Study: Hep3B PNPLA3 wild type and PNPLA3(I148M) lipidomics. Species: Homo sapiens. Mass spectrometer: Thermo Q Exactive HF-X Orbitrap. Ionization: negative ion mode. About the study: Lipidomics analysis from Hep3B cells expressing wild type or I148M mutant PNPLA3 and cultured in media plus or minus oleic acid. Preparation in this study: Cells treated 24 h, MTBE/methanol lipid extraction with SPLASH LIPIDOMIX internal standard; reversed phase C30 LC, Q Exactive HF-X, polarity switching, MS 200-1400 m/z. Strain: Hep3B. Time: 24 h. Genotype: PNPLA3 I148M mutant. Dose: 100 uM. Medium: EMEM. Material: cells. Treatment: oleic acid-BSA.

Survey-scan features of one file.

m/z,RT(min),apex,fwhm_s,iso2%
232.9306,15.51,7.0e4,36,-
224.8799,15.51,5.3e4,20,-
731.5800,15.51,4.8e4,8,-
1465.3331,15.51,4.6e4,6,-
723.4978,15.51,4.4e4,37,-
218.8775,15.51,4.2e4,21,-
650.5170,15.51,4.1e4,19,-
314.1121,15.51,4.0e4,19,-
958.6268,15.52,9.0e4,6,-
230.9313,15.52,4.9e4,24,-
622.5782,15.54,3.1e5,6,9
690.5657,15.54,2.7e5,6,-
816.6120,15.54,1.4e5,27,-
1182.7737,15.54,1.1e5,8,19
910.6543,15.54,7.4e4,32,-
839.6186,15.54,4.3e4,18,-
730.5761,15.56,9.5e4,9,-
912.6504,15.56,8.8e4,14,-
628.5443,15.57,2.6e5,6,32
655.5633,15.57,2.2e5,9,-
752.5515,15.57,8.3e4,5,-
719.5874,15.57,7.2e4,24,-
593.5693,15.57,6.3e4,6,-
715.6131,15.57,4.7e4,23,-
629.4432,15.59,4.7e4,21,-
868.6441,15.60,6.3e4,21,-
738.5847,15.62,4.6e4,6,-
685.5060,15.62,4.5e4,21,-
1192.7934,15.63,1.9e5,6,-
344.9789,15.63,7.3e4,78,-
312.1720,15.63,4.6e4,37,-
769.6232,15.65,3.6e5,8,15
1154.7774,15.65,1.8e5,5,-
866.6283,15.65,1.4e5,11,-
893.6471,15.66,1.9e5,20,-
685.3459,15.66,1.1e5,4,-
695.9245,15.66,9.9e4,4,-
699.4966,15.66,9.6e4,43,-
764.7186,15.66,7.9e4,3,-
803.5635,15.66,5.8e4,16,-
214.3800,15.68,1.3e5,28,-
762.6416,15.68,1.0e5,9,-
652.5889,15.69,3.5e5,4,-
696.6145,15.69,2.3e5,6,-
776.6399,15.69,2.1e5,5,-
720.5771,15.69,1.9e5,6,-
244.9851,15.69,1.4e5,441,-
990.6449,15.69,1.2e5,5,-
1007.8977,15.69,1.1e5,19,-
297.1529,15.69,9.3e4,53,-
1076.8866,15.69,8.1e4,8,-
658.4774,15.69,7.2e4,13,-
771.5758,15.69,6.3e4,6,-
215.1285,15.69,4.6e4,27,-
764.6027,15.71,3.0e5,8,-
677.5449,15.71,2.3e5,67,-
592.5671,15.71,2.0e5,7,-
473.2822,15.71,1.8e5,17,-
581.5264,15.71,1.7e5,28,-
721.5798,15.71,1.5e5,5,-
810.6013,15.71,1.3e5,8,-
1667.3478,15.71,9.7e4,4,-
236.1051,15.71,9.2e4,15,-
777.5468,15.71,8.7e4,12,-
297.1620,15.71,8.0e4,14,-
462.3224,15.71,7.8e4,21,-
294.1793,15.71,7.8e4,28,-
871.6655,15.71,7.0e4,14,-
1061.6369,15.72,3.2e5,16,-
693.6513,15.72,3.1e5,10,-
1095.8535,15.72,2.9e5,12,-
701.5844,15.72,2.0e5,26,32
481.3320,15.72,1.7e5,21,-
811.5815,15.72,1.6e5,13,-
731.6217,15.72,1.5e5,33,-
1129.6243,15.72,1.5e5,17,-
796.5871,15.72,1.2e5,8,-
865.0405,15.72,1.2e5,13,-
943.7115,15.72,1.2e5,13,-
850.4027,15.72,1.2e5,6,-
1163.7519,15.72,9.1e4,12,-
655.5636,15.72,9.0e4,4,-
1039.6440,15.72,7.8e4,14,-
866.0577,15.72,7.6e4,13,-
611.5620,15.72,7.3e4,20,-
1191.5945,15.72,7.2e4,20,-
709.6463,15.74,3.2e5,24,-
777.6350,15.74,2.9e5,15,-
847.6478,15.74,2.5e5,15,-
988.6362,15.74,2.3e5,14,-
874.6668,15.74,2.0e5,13,-
1055.6205,15.74,1.7e5,15,-
214.3832,15.74,1.7e5,17,-
909.6896,15.74,1.5e5,12,-
942.6432,15.74,1.4e5,15,-
849.6460,15.74,1.1e5,10,-
915.6333,15.74,1.1e5,20,-
302.8298,15.74,8.0e4,19,-
977.6778,15.74,6.6e4,13,-
650.5165,15.74,5.5e4,16,-
